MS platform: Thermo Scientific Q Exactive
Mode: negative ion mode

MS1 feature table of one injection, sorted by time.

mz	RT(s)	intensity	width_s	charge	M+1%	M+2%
78.919	734	5.1e4	38	-	-	-
334.127	736	2.4e5	25	-	-	-
114.019	736	8.6e4	7	-	-	-
217.029	736	8.6e4	25	-	-	-
86.024	736	7.3e4	8	-	-	-
200.087	736	5.8e4	17	-	-	-
145.050	736	5.7e4	13	-	-	-
72.993	737	3.3e5	8	-	-	-
183.992	737	2.7e5	15	-	-	-
327.087	737	2.5e5	25	-	-	-
215.032	737	2.3e5	26	-	-	-
365.146	737	2.2e5	22	-	-	-
222.943	737	2.0e5	28	-	-	-
247.946	737	1.7e5	15	-	-	-
219.009	737	1.4e5	10	-	-	-
382.145	737	1.3e5	15	-	-	-
402.107	737	8.9e4	13	-	-	-
287.090	737	8.4e4	13	-	-	-
326.097	737	8.3e4	17	-	-	-
130.039	737	7.9e4	14	-	-	-
243.972	737	7.7e4	17	-	-	-
154.001	737	7.5e4	14	-	-	-
181.063	737	5.2e4	11	-	-	-
267.079	738	4.1e5	34	-	-	-
316.170	738	3.4e5	21	-	-	-
479.258	738	3.1e5	29	-	-	-
99.027	738	1.6e5	10	-	-	-
275.108	738	1.3e5	19	-	-	-
223.157	738	1.2e5	10	-	-	-
249.068	738	9.5e4	32	-	-	-
89.991	738	7.7e4	22	-	-	-
131.034	738	6.3e4	13	-	-	-
107.053	738	6.0e4	22	-	-	-
110.045	740	4.1e5	10	-	-	-
77.015	740	3.1e5	13	-	-	-
113.024	740	1.7e5	24	-	-	-
218.043	740	1.1e5	28	-	-	-
92.044	740	7.2e4	10	-	-	-
245.140	740	5.6e4	21	-	-	-
119.035	741	2.6e5	19	-	-	-
120.045	741	2.6e5	22	-	-	-
225.054	741	2.5e5	26	-	-	-
86.051	741	2.4e5	19	-	-	-
183.994	741	2.4e5	7	-	-	-
101.024	741	2.3e5	317	-	-	-
401.115	741	1.8e5	24	-	-	-
116.033	741	1.5e5	7	-	-	-
229.066	741	1.4e5	15	-	-	-
136.001	741	1.0e5	17	-	-	-
303.158	741	8.9e4	7	-	-	-
118.051	741	8.1e4	17	-	-	-
478.256	741	7.6e4	10	-	-	-
121.041	741	6.8e4	14	-	-	-
166.996	743	4.3e5	15	-	-	-
259.076	743	3.8e5	32	-	-	-
105.003	743	3.6e5	15	-	-	-
281.107	743	2.8e5	24	-	-	-
148.996	743	2.8e5	15	-	-	-
370.930	743	2.6e5	17	-	-	-
99.027	743	1.9e5	13	-	-	-
211.072	743	1.8e5	21	-	-	-
222.057	743	1.7e5	28	-	-	-
161.045	743	1.6e5	6	-	-	-
564.232	743	1.5e5	28	-	-	-
368.149	743	1.4e5	13	-	-	-
116.025	743	1.2e5	15	-	-	-
149.024	743	9.9e4	56	-	-	-
134.036	743	9.6e4	38	-	-	-
199.055	743	9.2e4	22	-	-	-
397.155	743	8.9e4	15	-	-	-
73.048	743	8.2e4	7	-	-	-
279.058	743	7.8e4	11	-	-	-
219.945	743	6.2e4	21	-	-	-
91.003	743	5.0e4	19	-	-	-
220.949	744	4.1e5	28	-	-	-
167.134	744	4.0e5	14	-	-	-
369.153	744	3.4e5	19	-	-	-
371.386	744	2.4e5	19	-	-	-
367.153	744	2.3e5	24	-	-	-
278.117	744	1.7e5	19	-	-	-
365.139	744	1.7e5	18	-	-	-
261.092	744	1.7e5	19	-	-	-
165.059	744	1.4e5	18	-	-	-
222.945	744	1.4e5	24	-	-	-
134.047	744	1.2e5	8	-	-	-
353.149	744	9.5e4	10	-	-	-
222.059	744	9.1e4	20	-	-	-
270.092	744	8.8e4	19	-	-	-
343.074	744	7.9e4	35	-	-	-
331.181	744	7.4e4	17	-	-	-
563.229	744	7.2e4	22	-	-	-
187.162	744	4.0e4	15	-	-	-
117.033	745	4.2e5	21	-	-	-
104.062	745	3.7e5	18	-	-	-
243.090	745	3.0e5	19	-	-	-
125.052	745	2.9e5	18	-	-	-
151.059	745	1.7e5	21	-	-	-
130.041	745	1.7e5	22	-	-	-
430.177	745	1.6e5	14	-	-	-
370.934	745	1.4e5	11	-	-	-
230.078	745	1.0e5	15	-	-	-
143.035	745	9.1e4	19	-	-	-
182.066	747	3.8e5	22	-	-	-
219.046	747	2.5e5	17	-	-	-
88.039	747	2.3e5	18	-	-	-
89.015	747	2.3e5	18	-	-	-
185.047	747	2.1e5	21	-	-	-
232.085	747	1.9e5	10	-	-	-
228.082	747	1.8e5	18	-	-	-
107.042	747	1.8e5	15	-	-	-
232.076	747	1.7e5	21	-	-	-
350.155	747	1.6e5	24	-	-	-
185.113	747	1.4e5	19	-	-	-
138.056	747	1.4e5	15	-	-	-
136.001	747	1.3e5	21	-	-	-
136.024	747	1.3e5	18	-	-	-
205.051	747	1.2e5	20	-	-	-
116.034	747	1.1e5	17	-	-	-
185.123	747	8.6e4	8	-	-	-
71.032	747	7.0e4	8	-	-	-
547.847	747	6.9e4	11	-	-	-
239.077	748	3.6e5	19	-	-	-
186.077	748	3.1e5	21	-	-	-
123.005	748	2.9e5	19	-	-	-
105.004	748	2.4e5	19	-	-	-
453.162	748	1.8e5	27	-	-	-
185.105	748	1.7e5	14	-	-	-
71.013	748	1.6e5	21	-	-	-
277.087	748	1.3e5	22	-	-	-
185.101	748	1.1e5	22	-	-	-
307.113	748	1.1e5	21	-	-	-
156.066	748	1.1e5	15	-	-	-
185.029	748	1.0e5	14	-	-	-
402.161	748	9.9e4	11	-	-	-
308.128	748	7.5e4	17	-	-	-
138.067	748	7.4e4	11	-	-	-
331.113	748	4.1e4	20	-	-	-
123.092	750	3.8e5	17	-	-	-
184.153	750	2.2e5	17	-	-	-
149.113	750	2.1e5	17	-	-	-
377.138	750	1.9e5	27	-	-	-
564.224	750	1.8e5	21	-	-	-
317.117	750	1.7e5	18	-	-	-
371.390	750	1.7e5	17	-	-	-
146.024	750	1.4e5	40	-	-	-
413.115	750	1.4e5	24	-	-	-
152.055	750	1.4e5	21	-	-	-
242.087	750	1.4e5	17	-	-	-
248.197	750	1.3e5	8	-	-	-
159.077	750	1.2e5	10	-	-	-
379.380	750	1.2e5	11	-	-	-
233.154	750	9.7e4	156	-	-	-
116.112	750	9.5e4	13	-	-	-
136.102	750	7.5e4	19	-	-	-
185.040	750	7.5e4	10	-	-	-
92.024	750	7.2e4	15	-	-	-
90.046	750	6.9e4	19	-	-	-
159.085	750	6.8e4	125	-	-	-
246.065	750	6.6e4	7	-	-	-
93.040	750	6.0e4	13	-	-	-
91.003	750	4.0e4	25	-	-	-
381.149	751	2.9e5	29	-	-	-
121.032	751	1.7e5	29	-	-	-
219.009	751	1.4e5	11	-	-	-
201.071	751	1.3e5	14	-	-	-
243.081	751	1.2e5	30	-	-	-
373.125	751	1.0e5	13	-	-	-
305.023	751	8.8e4	21	-	-	-
147.048	751	8.5e4	8	-	-	-
73.996	751	7.3e4	6	-	-	-
480.262	751	6.9e4	29	-	-	-
222.053	751	6.9e4	28	-	-	-
130.060	751	5.9e4	20	-	-	-
249.075	751	5.7e4	6	-	-	-
567.233	751	5.6e4	14	-	-	-
212.834	751	5.2e4	6	-	-	-
433.159	751	5.1e4	17	-	-	-
74.030	751	4.8e4	19	-	-	-
72.993	752	3.7e5	28	-	-	-
183.060	752	3.1e5	28	-	-	-
212.068	752	3.1e5	27	-	-	-
152.046	752	2.0e5	25	-	-	-
378.910	752	1.0e5	27	-	-	-
137.027	752	9.6e4	25	-	-	-
181.054	752	8.3e4	38	-	-	-
103.031	752	6.5e4	15	-	-	-
226.083	752	6.3e4	24	-	-	-
112.999	752	4.6e4	28	-	-	-
243.973	752	4.4e4	13	-	-	-
120.987	752	4.2e4	38	-	-	-
107.045	752	4.0e4	17	-	-	-
247.948	754	1.2e5	13	-	-	-
145.030	754	1.0e5	20	-	-	-
380.153	754	8.9e4	13	-	-	-
214.072	754	8.3e4	17	-	-	-
117.055	754	6.0e4	142	-	-	-
400.155	754	5.0e4	13	-	-	-
183.102	754	4.8e4	23	-	-	-
376.142	754	4.6e4	18	-	-	-
250.144	754	4.3e4	37	-	-	-
